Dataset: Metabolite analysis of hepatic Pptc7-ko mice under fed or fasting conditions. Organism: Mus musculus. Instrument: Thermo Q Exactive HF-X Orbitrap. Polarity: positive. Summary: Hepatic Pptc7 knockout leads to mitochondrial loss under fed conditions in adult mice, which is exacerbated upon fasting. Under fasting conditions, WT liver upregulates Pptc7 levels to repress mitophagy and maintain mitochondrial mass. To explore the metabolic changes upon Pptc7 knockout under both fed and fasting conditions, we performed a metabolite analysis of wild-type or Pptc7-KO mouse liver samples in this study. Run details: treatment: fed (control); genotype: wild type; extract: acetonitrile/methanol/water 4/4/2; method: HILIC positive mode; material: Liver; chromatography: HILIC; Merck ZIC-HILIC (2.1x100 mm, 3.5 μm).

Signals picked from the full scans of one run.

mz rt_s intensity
257.839 700 2.1e6
125.000 700 1.3e6
380.155 700 4.3e5
338.093 700 3.6e5
256.008 700 3.2e5
260.237 700 2.7e5
257.098 700 1.2e6
318.076 700 8.2e5
98.984 700 4.9e5
635.171 700 3.6e5
657.153 700 2.9e5
537.195 701 3.1e6
184.073 701 1.7e6
296.066 701 1.4e6
257.847 701 7.0e5
86.097 701 4.8e5
243.027 702 1.0e6
362.083 702 3.6e5
404.026 702 2.8e5
240.099 702 2.8e5
260.238 702 2.5e5
104.993 702 9.0e5
400.051 702 5.1e5
257.893 702 2.7e5
414.065 703 1.1e6
374.145 703 6.8e5
369.213 703 6.2e5
146.019 703 4.8e5
175.108 703 2.3e5
263.124 703 2.3e5
344.147 703 2.9e6
142.948 703 1.1e6
354.139 703 1.0e6
101.071 703 4.8e5
183.975 703 3.8e5
645.131 703 2.5e5
229.155 704 1.6e6
142.086 704 1.0e6
74.097 704 9.3e5
116.107 704 4.5e5
159.113 704 2.9e5
262.906 704 2.8e5
205.082 704 2.8e5
357.213 705 1.3e6
130.050 705 1.0e6
134.118 705 8.8e5
247.094 705 8.6e5
157.061 705 7.8e5
144.982 705 7.8e5
288.253 705 6.7e5
111.056 705 6.5e5
191.066 705 6.0e5
708.512 705 5.9e5
775.212 705 5.6e5
722.509 705 3.0e5
226.084 705 2.9e5
125.071 705 2.7e5
473.265 705 2.5e5
527.112 705 2.4e5
231.098 705 2.2e6
104.993 705 1.2e6
261.419 705 7.4e5
101.071 705 5.2e5
260.868 705 4.8e5
309.129 705 4.5e5
689.211 705 3.8e5
684.256 705 3.5e5
69.045 705 3.4e5
146.980 705 3.4e5
261.416 706 5.2e5
327.596 706 2.5e5
85.029 706 2.4e5
444.032 707 1.4e6
339.122 707 6.0e5
460.269 707 3.1e5
415.211 707 2.9e5
305.001 707 2.3e5
260.876 707 2.2e5
147.076 707 2.3e6
225.016 707 1.7e6
283.019 707 1.1e6
127.039 707 1.0e6
556.138 707 9.9e5
104.993 707 9.5e5
243.026 707 9.1e5
278.063 707 7.7e5
207.005 707 6.7e5
654.186 707 5.9e5
98.985 707 5.3e5
140.011 707 5.0e5
108.056 707 4.6e5
314.136 707 4.3e5
330.131 707 2.7e5
272.017 707 2.4e5
358.217 707 2.4e5
88.076 708 3.1e6
106.087 708 1.3e6
132.077 708 1.2e6
229.118 708 1.2e6
511.097 708 9.7e5
